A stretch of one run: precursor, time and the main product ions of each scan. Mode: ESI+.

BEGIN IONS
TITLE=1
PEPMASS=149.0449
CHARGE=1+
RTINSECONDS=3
91.0579 100
149.0445 55
93.0372 55
73.0474 49
115.9703 32
121.0286 30
75.0268 29
138.9865 13
126.9724 9
END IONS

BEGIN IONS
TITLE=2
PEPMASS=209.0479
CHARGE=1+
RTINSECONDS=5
203.9382 100
185.9278 26
104.9728 14
END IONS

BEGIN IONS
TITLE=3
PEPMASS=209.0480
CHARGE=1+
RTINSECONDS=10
203.9383 100
185.9279 18
91.0642 10
105.8967 10
END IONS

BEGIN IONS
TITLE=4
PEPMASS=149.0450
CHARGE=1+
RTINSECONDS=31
91.0581 100
149.0449 90
121.0286 55
93.0370 51
121.0648 45
73.0473 45
75.0269 33
93.0704 29
END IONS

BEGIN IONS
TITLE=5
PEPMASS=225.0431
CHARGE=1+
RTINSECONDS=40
225.0428 100
86.0967 20
111.0441 15
197.0288 11
84.0448 10
207.0645 10
161.0959 10
130.9825 8
137.0955 7
83.9812 5
END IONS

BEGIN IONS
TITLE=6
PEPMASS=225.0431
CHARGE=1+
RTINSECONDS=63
225.0425 100
86.0970 18
84.0450 7
153.9654 7
53.9893 6
END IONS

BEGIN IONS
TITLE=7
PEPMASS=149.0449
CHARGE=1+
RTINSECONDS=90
91.0579 100
149.0445 52
93.0375 39
73.0474 38
75.0267 28
121.0287 26
121.0647 17
115.9701 16
116.9657 15
138.9856 11
END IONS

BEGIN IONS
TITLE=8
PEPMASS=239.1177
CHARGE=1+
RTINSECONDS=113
239.1179 100
181.0763 11
211.0869 11
182.0840 8
127.0397 3
END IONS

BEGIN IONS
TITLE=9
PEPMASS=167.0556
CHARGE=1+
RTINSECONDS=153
167.0559 100
107.0861 57
125.0603 51
121.0851 48
79.0547 46
93.0708 45
69.0704 44
95.0496 42
121.0645 36
END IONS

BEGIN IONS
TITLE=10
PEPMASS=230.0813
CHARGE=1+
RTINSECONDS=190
156.0808 100
184.0757 55
212.0706 29
129.0700 10
END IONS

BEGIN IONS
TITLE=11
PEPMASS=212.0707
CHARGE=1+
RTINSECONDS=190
156.0809 100
184.0758 34
129.0701 17
212.0706 11
END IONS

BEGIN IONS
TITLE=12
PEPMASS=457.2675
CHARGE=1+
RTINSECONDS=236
457.2680 100
398.2289 37
326.1722 18
220.1426 18
220.1690 16
440.2368 10
136.0757 7
303.3369 7
326.0404 6
87.9705 6
END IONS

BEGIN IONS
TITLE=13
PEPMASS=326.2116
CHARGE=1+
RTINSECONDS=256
227.0813 100
255.0764 72
326.2112 46
228.1383 41
256.1329 30
224.2859 8
91.0548 7
181.0765 5
END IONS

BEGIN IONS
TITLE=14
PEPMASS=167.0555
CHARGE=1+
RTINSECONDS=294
107.0854 100
167.0561 91
END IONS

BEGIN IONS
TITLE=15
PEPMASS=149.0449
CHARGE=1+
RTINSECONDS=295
91.0577 100
121.0286 69
149.0449 49
75.0267 45
73.0474 34
93.0373 29
121.0391 25
93.0703 17
79.9496 15
65.0396 14
END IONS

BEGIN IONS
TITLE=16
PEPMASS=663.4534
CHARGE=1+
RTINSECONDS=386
495.2659 100
439.2025 57
383.1401 47
551.3287 42
327.0784 34
57.0706 26
219.2166 14
607.3873 10
55.0284 4
END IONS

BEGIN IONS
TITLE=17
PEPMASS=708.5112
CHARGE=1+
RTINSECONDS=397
495.2659 100
551.3280 61
439.2037 57
607.3908 35
383.1406 30
327.0767 17
57.0705 15
663.4453 10
224.2628 5
END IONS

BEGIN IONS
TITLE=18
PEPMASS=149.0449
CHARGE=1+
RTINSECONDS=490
91.0575 100
121.0282 69
73.0470 49
149.0443 43
75.0263 37
END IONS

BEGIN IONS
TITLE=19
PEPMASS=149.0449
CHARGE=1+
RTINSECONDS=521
91.0578 100
149.0444 57
73.0474 47
121.0290 45
115.9700 44
93.0370 43
75.0267 32
116.9664 23
107.9066 22
143.9273 20
END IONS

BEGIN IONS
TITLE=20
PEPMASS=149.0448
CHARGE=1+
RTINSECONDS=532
91.0579 100
149.0448 50
93.0372 50
73.0475 37
121.0284 35
115.9702 32
107.9062 22
143.9271 22
75.0264 21
116.9663 20
END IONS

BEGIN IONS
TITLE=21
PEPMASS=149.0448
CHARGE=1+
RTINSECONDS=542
91.0579 100
149.0446 67
93.0373 43
73.0473 42
115.9701 37
121.0287 32
75.0267 30
143.9276 22
116.9659 15
138.9865 14
END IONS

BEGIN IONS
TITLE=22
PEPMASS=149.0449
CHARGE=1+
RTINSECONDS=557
91.0580 100
93.0373 49
73.0474 46
149.0444 44
121.0287 37
115.9703 30
75.0267 24
116.9663 15
143.9270 13
79.9494 12
END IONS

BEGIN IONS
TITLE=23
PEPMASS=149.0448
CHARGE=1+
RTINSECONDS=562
91.0579 100
149.0450 80
73.0475 54
121.0286 51
93.0368 43
75.0269 27
115.9702 19
116.9663 17
65.0392 12
121.0374 11
END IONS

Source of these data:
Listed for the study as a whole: Botrytis cinerea, Bacillus subtilis
Instrument: Q Exactive HF
Method: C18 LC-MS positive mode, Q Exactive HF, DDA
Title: Botrytis-Bacillus - Interaction
Keywords: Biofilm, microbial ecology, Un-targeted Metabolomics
